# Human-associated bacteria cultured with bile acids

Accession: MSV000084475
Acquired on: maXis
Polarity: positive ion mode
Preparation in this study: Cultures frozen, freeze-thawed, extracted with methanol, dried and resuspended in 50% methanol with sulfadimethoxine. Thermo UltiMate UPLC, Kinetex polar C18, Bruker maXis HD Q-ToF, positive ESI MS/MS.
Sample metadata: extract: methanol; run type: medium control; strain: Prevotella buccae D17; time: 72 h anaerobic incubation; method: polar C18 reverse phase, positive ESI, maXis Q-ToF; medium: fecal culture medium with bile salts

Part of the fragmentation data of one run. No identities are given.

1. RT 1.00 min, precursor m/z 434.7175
above 50% of base peak: 171.0752, 155.0820, 228.1259, 362.1816, 170.0806, 244.1292, 299.1574, 141.1026, 432.2083, 414.1994, 129.1010, 152.0537, 86.0609
15-50%: 253.1324

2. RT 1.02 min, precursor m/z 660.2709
above 50% of base peak: 246.1333
15-50%: 264.1441, 218.1392, 228.1229, 247.1385, 200.1254, 378.1746
below 15%: 211.0545, 210.1120, 152.0618, 97.0281, 339.1535, 133.0493, 86.0556

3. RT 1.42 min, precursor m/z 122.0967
above 50% of base peak: 105.0709, 79.0546, 103.0555, 77.0387
15-50%: 95.0495, 96.9954, 91.0542
below 15%: 106.0741, 105.0440, 104.0488, 109.0519, 84.0815

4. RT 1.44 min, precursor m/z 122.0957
above 50% of base peak: 105.0706, 79.0548
15-50%: 77.0394, 103.0538, 106.0717, 95.0486
below 15%: 78.0420, 99.9482, 93.0433, 105.0486, 92.0591, 109.9458, 106.0049, 78.9849

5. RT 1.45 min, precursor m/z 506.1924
above 50% of base peak: 318.1303, 86.0612
15-50%: 242.1135, 143.0783, 225.0838, 205.0881, 148.0628, 171.0779, 113.0720, 115.0913, 129.0629, 166.0724, 259.0580, 317.1050

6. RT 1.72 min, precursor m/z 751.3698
above 50% of base peak: 751.3736
15-50%: 301.1837, 451.1937, 526.3027
below 15%: 519.8946, 469.2813, 651.2431, 494.4557, 196.0939, 283.1876, 380.1516, 271.0928, 455.7389, 647.7473

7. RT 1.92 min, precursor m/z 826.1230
above 50% of base peak: 622.0299
15-50%: 188.0717, 205.1002
below 15%: 623.0362, 532.0634, 146.0600, 205.1355, 796.8784, 519.9767, 736.5092, 254.0978, 298.1309, 231.1083, 425.0617

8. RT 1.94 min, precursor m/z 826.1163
above 50% of base peak: 622.0292
15-50%: 188.0707
below 15%: 205.0963, 623.0389, 146.0601, 249.0627, 540.0167, 621.9708

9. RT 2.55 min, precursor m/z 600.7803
above 50% of base peak: 173.0920
15-50%: 541.2265, 171.0772, 286.1396, 188.1036, 120.0818
below 15%: 371.1567, 460.2514, 177.1027, 488.2510, 174.0965, 284.1578, 513.2290, 542.2256

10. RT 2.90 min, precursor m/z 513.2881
above 50% of base peak: 245.1121
15-50%: 455.2692, 342.1805, 171.1506, 427.2632, 472.2922
below 15%: 246.1145, 456.2677, 486.2693, 120.0827, 358.2087, 148.0615, 195.1110, 126.0545

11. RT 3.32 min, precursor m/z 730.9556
above 50% of base peak: 197.1302, 169.1348, 120.0819
15-50%: 615.8749, 559.3386, 511.3000, 279.1079, 310.2042, 388.7633, 112.0486, 231.1794, 84.0804, 267.1141, 531.2955

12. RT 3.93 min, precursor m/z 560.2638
above 50% of base peak: 560.2643
below 15%: 158.9643, 524.2325, 382.7822, 254.0056, 490.1938, 539.2645, 190.1048, 223.1691, 331.0122, 438.2343, 542.1915, 335.2342, 231.1008

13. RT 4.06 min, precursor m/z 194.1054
above 50% of base peak: 135.0443
15-50%: 107.0486, 136.0443
below 15%: 133.0202, 106.0419, 107.0839, 189.0428, 164.0582, 170.9116, 93.0469, 107.9290, 109.0815, 97.9930, 125.0742

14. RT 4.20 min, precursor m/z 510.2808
above 50% of base peak: 510.2808
below 15%: 406.9877, 456.2528, 474.2627, 467.1259, 504.2545, 249.0895, 439.2460, 382.2008, 293.0691, 280.1635, 360.7908, 380.7977, 417.2476

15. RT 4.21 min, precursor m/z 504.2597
above 50% of base peak: 504.2629
below 15%: 486.2584, 454.9667, 354.1516, 320.8959, 458.2584, 318.9698, 339.0332, 417.1162, 231.1155, 277.1394, 340.8434, 105.0672, 387.0067

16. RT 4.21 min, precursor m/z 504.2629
above 50% of base peak: 504.2613
15-50%: 486.2546
below 15%: 487.2596, 460.2641, 386.8764, 332.0937, 461.2943, 427.0440, 300.8359, 469.2531, 162.9082, 187.1463, 414.2524, 501.2635

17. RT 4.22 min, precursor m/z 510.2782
above 50% of base peak: 510.2820
below 15%: 500.7687, 180.0783, 80.9490, 213.1224, 297.1992, 180.9841, 481.0631, 364.0999, 297.0872, 265.1770, 346.9926, 471.2267, 403.3582

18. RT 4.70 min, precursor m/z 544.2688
above 50% of base peak: 544.2610
below 15%: 200.9516, 524.3337, 179.0119, 141.1015, 476.9898, 507.2148, 128.9523, 265.0274, 294.8101, 320.8568, 368.8639, 243.1371, 194.9325

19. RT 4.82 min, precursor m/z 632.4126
above 50% of base peak: 355.2630
15-50%: 356.2666, 465.2537
below 15%: 431.2746, 373.2733, 447.2414, 466.2565, 483.2626, 374.2758

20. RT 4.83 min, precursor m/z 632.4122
above 50% of base peak: 355.2633
15-50%: 356.2659, 465.2538, 373.2729, 447.2400
below 15%: 431.2762, 483.2657, 337.2515, 357.2697, 374.2740, 466.2595, 448.2493

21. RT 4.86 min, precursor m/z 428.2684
above 50% of base peak: 355.2627
15-50%: 356.2666
below 15%: 411.2209, 245.1525, 373.2723

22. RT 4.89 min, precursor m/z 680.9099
above 50% of base peak: 355.2626
15-50%: 373.2737, 465.2585, 374.2774
below 15%: 356.2697, 447.2413, 632.4039, 159.1158, 483.2625, 448.2490, 651.3943, 337.2555, 662.3738, 357.2686

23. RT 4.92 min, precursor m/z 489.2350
above 50% of base peak: 465.2514, 447.2409
15-50%: 453.2617, 80.9483, 431.2746, 448.2440
below 15%: 483.2640, 432.2730, 429.2285, 411.2228, 429.2016, 393.2119, 420.2260, 433.2241

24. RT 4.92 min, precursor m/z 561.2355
above 50% of base peak: 515.2338
15-50%: 469.2245, 431.2747, 355.2626
below 15%: 220.9337, 541.7153, 434.2912, 138.0586, 429.2355, 465.2559, 447.7429, 546.1994, 183.1194, 290.9337

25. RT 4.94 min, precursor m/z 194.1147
above 50% of base peak: 135.0440, 107.0508
15-50%: 194.1178
below 15%: 111.9996, 105.0693, 149.0961, 180.0370, 137.0297, 84.9633, 118.9176, 125.9631, 102.9960, 85.9424, 148.1089

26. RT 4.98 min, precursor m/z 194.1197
above 50% of base peak: 135.0444, 107.0491
15-50%: 174.0997
below 15%: 155.9711, 136.0560, 111.0678, 171.1205, 136.1111, 110.9418, 162.0799, 96.0749, 78.0425, 136.0261

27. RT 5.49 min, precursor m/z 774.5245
above 50% of base peak: 437.1908
15-50%: 438.1993
below 15%: 439.1911, 226.9528, 184.0715, 157.0809, 437.2466, 721.2233, 697.4680, 364.9013, 562.7734, 368.8949, 199.0677, 485.6654

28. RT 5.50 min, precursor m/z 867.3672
above 50% of base peak: 453.1677
15-50%: 454.1743, 455.1732, 197.1316, 424.1944, 158.9626, 351.2545
below 15%: 498.2677, 757.2394, 300.1155, 795.9903, 728.7249, 266.9387, 226.9546

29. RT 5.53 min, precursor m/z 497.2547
above 50% of base peak: 437.1916, 438.1941
15-50%: 98.9771, 90.9783
below 15%: 213.1573, 355.2126, 273.7862, 221.1040, 388.1661, 323.1088, 428.3048, 193.0535, 195.0011, 226.9522

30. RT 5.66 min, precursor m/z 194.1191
above 50% of base peak: 135.0435, 107.0477
15-50%: 194.1159, 136.0466
below 15%: 108.0521, 95.0856, 152.9508, 114.9679, 179.1314

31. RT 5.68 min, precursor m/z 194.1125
above 50% of base peak: 135.0444
15-50%: 107.0494
below 15%: 108.0566, 136.0504, 179.1092, 176.8835, 87.9477, 150.0645, 194.1165

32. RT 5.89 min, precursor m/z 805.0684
above 50% of base peak: 415.2818
15-50%: 416.2854, 433.2924

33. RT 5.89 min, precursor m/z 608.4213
above 50% of base peak: 357.2784
15-50%: 449.2581, 358.2823, 431.2448
below 15%: 467.2667, 359.2829, 339.2684, 247.1721, 450.2629, 432.2490, 275.2006

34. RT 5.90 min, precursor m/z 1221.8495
above 50% of base peak: 829.5576, 437.2640, 830.5601
15-50%: 438.2696, 824.5458
below 15%: 831.5615, 825.5454, 832.5688, 823.5413, 826.5485

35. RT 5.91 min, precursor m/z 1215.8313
above 50% of base peak: 823.5400, 824.5443
15-50%: 829.5557, 437.2655
below 15%: 825.5477, 830.5601, 438.2709

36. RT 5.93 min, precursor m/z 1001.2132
above 50% of base peak: 608.4196, 608.9212
15-50%: 609.4219, 357.2780
below 15%: 609.9244, 823.5400, 610.4252, 824.5371, 358.2824, 599.4121

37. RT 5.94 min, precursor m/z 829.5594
above 50% of base peak: 437.2634
15-50%: 438.2679, 437.1919
below 15%: 415.2819, 829.5607, 438.1963, 433.2973, 439.2689

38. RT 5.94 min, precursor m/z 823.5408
above 50% of base peak: 823.5385, 437.2642
15-50%: 431.2460, 449.2572, 437.1881, 415.2780, 467.2639
below 15%: 433.2917, 432.2605, 438.2758, 628.4130, 623.9788, 450.2668, 435.2374

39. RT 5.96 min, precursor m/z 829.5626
above 50% of base peak: 437.2639
15-50%: 438.2684, 437.1984
below 15%: 415.2825, 184.0722, 439.2708, 416.2821

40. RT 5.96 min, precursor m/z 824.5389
above 50% of base peak: 437.2663
15-50%: 449.2559, 824.5458, 431.2451
below 15%: 415.2777, 467.2659, 468.2703, 437.1943, 431.2785, 627.3973, 455.2761, 438.2690, 433.2555, 337.2620

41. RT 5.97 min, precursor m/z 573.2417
above 50% of base peak: 437.2651
15-50%: 438.2669, 505.2447
below 15%: 506.2516, 531.1740, 489.2233, 553.1998, 128.9510, 534.2369, 441.8810, 440.2531, 468.2682, 437.1920, 322.8773

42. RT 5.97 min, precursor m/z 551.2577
above 50% of base peak: 437.2656, 438.2642
15-50%: 505.2491, 262.9189
below 15%: 480.2623, 433.2897, 220.9282, 439.2755, 357.2726, 128.9521, 140.0702, 415.2827, 424.2369, 438.2181

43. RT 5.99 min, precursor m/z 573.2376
above 50% of base peak: 437.2657
15-50%: 438.2653
below 15%: 156.0404, 505.2468, 182.0406, 423.4547, 529.2143, 439.2607, 442.9195, 511.0360, 506.2562, 431.1156, 129.1419, 173.0147

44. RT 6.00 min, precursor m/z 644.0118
above 50% of base peak: 437.2624, 505.2473
15-50%: 439.2669, 557.1846, 236.9240, 438.2665
below 15%: 576.8033, 200.9782, 304.9189, 158.9603, 238.9078, 416.2828, 513.1937, 200.0335

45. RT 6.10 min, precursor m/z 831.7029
above 50% of base peak: 184.0743
15-50%: 158.9659
below 15%: 454.8571, 772.8844, 488.8178, 352.9067, 476.9397, 424.9117, 615.0161, 553.0438, 86.0966, 216.9236, 322.8787, 458.1025

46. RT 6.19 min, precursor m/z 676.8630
above 50% of base peak: 200.9514
15-50%: 226.9483, 338.3464, 388.8935
below 15%: 267.1581, 453.0116, 526.8712, 336.9360, 520.8463, 398.8640, 212.2020, 391.1668, 322.3096, 386.9521

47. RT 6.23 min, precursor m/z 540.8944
above 50% of base peak: 200.9514
15-50%: 226.9602, 264.2717
below 15%: 324.1143, 467.2736, 197.0741, 181.0462, 291.0356, 453.2649, 93.0655, 265.2675, 448.8718, 135.0029, 317.0095

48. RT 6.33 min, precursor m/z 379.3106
above 50% of base peak: 379.3108
below 15%: 128.9536, 377.2505, 266.3012, 125.0024, 244.8693, 182.0879, 309.2515, 349.0840, 161.1341, 193.0847, 196.0968, 283.0206, 320.2980

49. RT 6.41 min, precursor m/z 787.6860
above 50% of base peak: 184.0727
15-50%: 310.9283
below 15%: 378.9150, 200.9504, 336.9218, 185.0739, 242.9372, 86.0962, 785.5689, 125.0038, 514.9011, 158.9674, 444.2158, 392.1325

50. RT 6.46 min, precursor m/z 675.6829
above 50% of base peak: 200.9520
15-50%: 338.3380, 336.9228, 303.3033
below 15%: 97.0991, 226.9514, 339.3462, 336.2245, 233.2377, 339.2495, 140.0659, 257.2354, 268.9414, 451.8432

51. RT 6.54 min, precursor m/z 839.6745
above 50% of base peak: 226.9525, 184.0746, 780.5892, 656.5902, 839.6653
15-50%: 781.5988, 657.5986, 362.9248, 294.9365, 654.6074, 90.9761, 146.9887, 200.9500, 158.9637

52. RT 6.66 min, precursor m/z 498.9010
above 50% of base peak: 226.9513, 158.9638
15-50%: 83.0646, 117.9878
below 15%: 184.0785, 90.9766, 294.8571, 453.2660, 97.1002, 83.0427, 438.1969, 188.0722, 370.3589, 132.9869

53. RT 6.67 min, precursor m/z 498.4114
above 50% of base peak: 498.4110
15-50%: 158.9622, 226.9521, 90.9779
below 15%: 255.2324, 283.2598, 252.8786, 496.3286, 184.8889, 392.3256, 271.1225, 455.2238, 121.0872, 268.2949

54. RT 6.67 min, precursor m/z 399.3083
above 50% of base peak: 399.3058
below 15%: 397.3579, 380.3160, 272.8791, 158.0727, 265.2742, 121.1034, 347.1464, 356.3445, 184.0732, 397.3248, 157.0809, 214.9363, 339.0323

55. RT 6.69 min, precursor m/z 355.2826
above 50% of base peak: 355.2808
15-50%: 101.0426, 119.0532
below 15%: 105.0378, 166.0637, 184.8878, 135.1171, 97.0481, 135.0834, 239.1334, 123.0428, 142.0694, 153.0785, 295.1540

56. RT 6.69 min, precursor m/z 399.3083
above 50% of base peak: 399.3079
below 15%: 184.0727, 338.1524, 233.1557, 265.2706, 262.9211, 121.0250, 338.3771, 81.0692, 184.8913, 213.0561, 158.9672, 264.2708

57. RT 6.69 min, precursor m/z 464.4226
above 50% of base peak: 464.4294
below 15%: 269.0075, 462.4019, 90.9807, 287.0277, 393.9353, 461.3936, 230.2458, 412.2859, 92.9787, 226.9642, 251.2460, 270.0108, 395.3477

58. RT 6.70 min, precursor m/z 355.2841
above 50% of base peak: 355.2811
below 15%: 243.2137, 184.8962, 82.9438, 293.1613, 109.1031, 135.1221, 114.0474, 313.1734, 173.0921, 311.0900, 192.1139, 226.9530, 215.1766

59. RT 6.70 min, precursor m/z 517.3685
above 50% of base peak: 517.3754
below 15%: 503.7563, 184.8857, 459.3127, 283.2583, 219.1838, 426.3607, 128.9542, 102.1300, 515.4421, 177.1241, 513.4216, 323.1729, 399.1607

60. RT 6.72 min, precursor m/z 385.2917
above 50% of base peak: 385.2924
below 15%: 314.9931, 178.9441, 269.1336, 161.1240, 307.1636, 315.1830, 91.0539, 144.9950, 313.1522, 127.1066, 282.2754, 225.0448, 239.0042
